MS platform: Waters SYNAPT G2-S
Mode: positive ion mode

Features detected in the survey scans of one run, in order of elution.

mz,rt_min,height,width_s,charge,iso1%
282.118,1.43,9.0e2,9,-,-
283.978,1.43,8.0e2,11,-,-
138.091,1.43,7.9e2,9,-,-
250.045,1.43,7.1e2,22,-,-
322.129,1.43,5.8e2,21,-,-
425.156,1.45,2.7e3,25,1,27
324.059,1.45,2.6e3,13,1,16
270.077,1.45,1.8e3,25,-,-
293.136,1.45,1.5e3,27,-,-
246.023,1.45,1.2e3,14,-,-
151.123,1.45,1.2e3,10,-,-
299.952,1.45,1.0e3,10,-,-
248.103,1.45,9.8e2,12,-,-
417.117,1.45,9.5e2,8,-,-
358.148,1.45,8.8e2,24,-,-
455.071,1.45,8.0e2,10,-,-
310.146,1.45,7.7e2,11,-,-
308.086,1.45,7.6e2,11,-,-
216.064,1.45,7.5e2,7,-,-
156.065,1.45,7.5e2,21,-,-
158.117,1.45,7.0e2,8,-,-
152.082,1.45,6.4e2,38,-,-
281.148,1.45,6.1e2,6,-,-
221.092,1.45,5.4e2,12,-,-
286.106,1.45,5.2e2,16,-,-
413.120,1.47,1.5e3,29,-,-
397.147,1.47,1.5e3,7,-,-
195.077,1.47,1.3e3,28,-,-
123.079,1.47,1.2e3,24,-,-
212.164,1.47,1.0e3,5,-,-
279.093,1.47,9.3e2,18,-,-
270.094,1.47,8.5e2,19,-,-
336.104,1.47,8.4e2,26,-,-
119.035,1.47,8.2e2,16,-,-
301.211,1.47,8.2e2,13,-,-
186.088,1.47,7.8e2,19,-,-
127.123,1.47,7.3e2,10,-,-
317.098,1.47,7.2e2,13,-,-
249.070,1.47,7.1e2,24,-,-
219.115,1.47,7.0e2,15,-,-
267.133,1.47,6.7e2,14,-,-
192.138,1.47,6.6e2,21,-,-
269.080,1.47,6.5e2,10,-,-
228.099,1.47,6.4e2,24,-,-
268.152,1.47,5.6e2,13,-,-
231.082,1.47,5.6e2,16,-,-
265.117,1.47,5.1e2,10,-,-
557.067,1.47,4.8e2,7,-,-
230.102,1.47,4.8e2,10,-,-
235.151,1.47,4.7e2,23,-,-
362.369,1.48,1.2e3,24,-,-
210.076,1.48,1.2e3,8,-,-
301.126,1.48,1.1e3,14,-,-
267.140,1.48,9.3e2,16,-,-
370.959,1.48,8.9e2,11,-,-
239.103,1.48,8.5e2,34,-,-
131.088,1.48,8.1e2,8,-,-
173.092,1.48,8.1e2,15,-,-
272.093,1.48,6.6e2,21,-,-
253.163,1.48,6.4e2,11,-,-
143.031,1.48,6.1e2,13,-,-
245.128,1.48,6.0e2,18,-,-
195.101,1.48,5.9e2,12,-,-
207.149,1.48,5.8e2,11,-,-
168.078,1.48,5.7e2,12,-,-
253.154,1.48,5.7e2,24,-,-
254.139,1.48,5.0e2,19,-,-
194.154,1.48,4.9e2,10,-,-
180.138,1.48,4.8e2,19,-,-
284.149,1.48,4.8e2,20,-,-
147.044,1.48,4.6e2,23,-,-
257.113,1.50,2.5e3,9,1,21
122.024,1.50,2.2e3,11,-,-
230.139,1.50,2.1e3,13,-,-
312.077,1.50,1.3e3,12,-,-
550.628,1.50,1.1e3,20,-,-
211.108,1.50,8.8e2,13,-,-
163.075,1.50,8.2e2,9,-,-
248.127,1.50,7.9e2,9,-,-
150.066,1.50,7.5e2,41,-,-
140.034,1.50,7.5e2,10,-,-
252.107,1.50,7.1e2,35,-,-
235.117,1.50,6.9e2,4,-,-
283.075,1.50,5.8e2,18,-,-
354.985,1.50,5.8e2,13,-,-
128.070,1.50,5.8e2,16,-,-
445.112,1.50,5.7e2,9,-,-
109.076,1.50,5.7e2,12,-,-
179.071,1.50,5.6e2,16,-,-
272.114,1.50,5.2e2,12,-,-
281.151,1.50,5.2e2,6,-,-
412.142,1.50,5.0e2,21,-,-
109.101,1.50,5.0e2,13,-,-
142.067,1.50,4.6e2,9,-,-
519.112,1.52,8.4e2,18,-,-
207.115,1.52,7.8e2,10,-,-
153.067,1.52,7.3e2,9,-,-
212.128,1.52,7.1e2,11,-,-
222.113,1.52,6.9e2,22,-,-
211.144,1.52,6.7e2,14,-,-
148.112,1.52,6.5e2,21,-,-
139.039,1.52,6.5e2,10,-,-
149.096,1.52,6.1e2,14,-,-
152.033,1.52,5.8e2,26,-,-
229.119,1.52,5.8e2,25,-,-
154.051,1.52,5.7e2,10,-,-
200.128,1.52,5.6e2,10,-,-
178.123,1.52,5.4e2,17,-,-
249.123,1.52,5.4e2,7,-,-
240.086,1.52,5.2e2,32,-,-
216.102,1.52,5.0e2,25,-,-
235.134,1.52,5.0e2,12,-,-
243.134,1.52,4.9e2,13,-,-
140.053,1.53,2.7e3,24,1,17
244.118,1.53,2.0e3,12,-,-
316.211,1.53,1.8e3,22,1,30
133.043,1.53,1.8e3,8,-,-
143.082,1.53,1.1e3,12,-,-
283.104,1.53,8.8e2,18,-,-
133.101,1.53,7.2e2,16,-,-
439.172,1.53,5.2e2,6,-,-
210.185,1.55,2.7e3,7,-,-
190.086,1.55,2.2e3,5,-,-
132.102,1.55,2.0e3,8,-,-
143.081,1.55,1.3e3,12,-,-
515.537,1.55,1.2e3,24,-,-
200.165,1.55,1.0e3,15,-,-
487.506,1.55,6.8e2,18,-,-
154.061,1.55,6.8e2,16,-,-
127.087,1.55,6.6e2,9,-,-
186.149,1.55,6.3e2,11,-,-
229.156,1.55,5.0e2,14,-,-
175.123,1.55,4.7e2,15,-,-
284.331,1.57,1.3e3,24,-,-
147.092,1.57,1.2e3,16,-,-
251.103,1.57,8.8e2,14,-,-
208.169,1.57,7.6e2,12,-,-
238.145,1.57,5.5e2,10,-,-
135.055,1.57,4.7e2,23,-,-
137.107,1.59,1.8e3,13,-,-
240.268,1.59,1.7e3,30,-,-
287.146,1.59,1.4e3,17,1,25
305.302,1.59,7.7e2,17,-,-
146.117,1.59,7.5e2,8,-,-
191.118,1.59,7.5e2,20,-,-
152.064,1.59,5.7e2,11,-,-
189.127,1.59,4.9e2,13,-,-
170.117,1.60,1.2e3,11,-,-
344.152,1.60,6.5e2,18,-,-
188.128,1.60,5.8e2,9,-,-
172.144,1.60,4.6e2,14,-,-
248.149,1.62,1.3e3,17,-,-
538.163,1.62,4.9e2,65,-,-
551.631,1.62,4.8e2,16,-,-
163.123,1.65,1.6e3,11,-,-
124.039,1.65,5.2e2,29,-,-
239.106,1.65,4.7e2,19,-,-
122.048,1.67,9.6e2,13,-,-
445.113,1.68,5.8e2,12,-,-
212.034,1.70,5.1e2,17,-,-
305.085,1.72,5.6e2,16,-,-
289.046,1.73,1.7e3,32,-,-
126.092,1.73,9.3e2,6,-,-
208.065,1.73,6.8e2,10,-,-
232.154,1.73,6.5e2,8,-,-
185.067,1.73,6.3e2,17,-,-
119.061,1.73,5.0e2,12,-,-
184.133,1.75,1.1e3,5,-,-
228.127,1.75,7.3e2,22,-,-
537.164,1.75,5.8e2,29,-,-
190.106,1.75,5.0e2,7,-,-
149.071,1.77,1.8e3,14,-,-
106.029,1.77,1.0e3,15,-,-
489.101,1.77,5.7e2,18,-,-
152.068,1.77,5.3e2,6,-,-
228.129,1.77,4.7e2,12,-,-
159.092,1.79,6.6e2,15,-,-
143.089,1.79,5.9e2,34,-,-
293.029,1.79,4.9e2,27,-,-
210.185,1.80,2.1e3,10,1,13
180.149,1.82,1.8e3,5,-,-
193.133,1.82,1.2e3,14,-,-
152.022,1.82,9.9e2,31,-,-
178.133,1.82,8.5e2,7,-,-
291.045,1.82,7.8e2,33,-,-
164.107,1.84,6.7e2,29,-,-
136.048,1.87,1.6e3,30,-,-
181.134,1.87,1.1e3,18,-,-
121.076,1.87,5.9e2,11,-,-
151.075,1.87,4.6e2,32,-,-
686.206,1.89,7.9e2,8,-,-
188.074,1.93,2.5e3,8,-,-
479.070,1.93,1.7e3,29,-,-
154.097,1.93,1.3e3,7,-,-
139.123,1.93,1.1e3,8,-,-
245.095,1.93,1.0e3,7,1,20
115.062,1.93,8.7e2,29,-,-
213.123,1.93,7.7e2,12,-,-
206.046,1.95,2.1e3,28,-,-
520.338,1.95,1.5e3,7,1,19
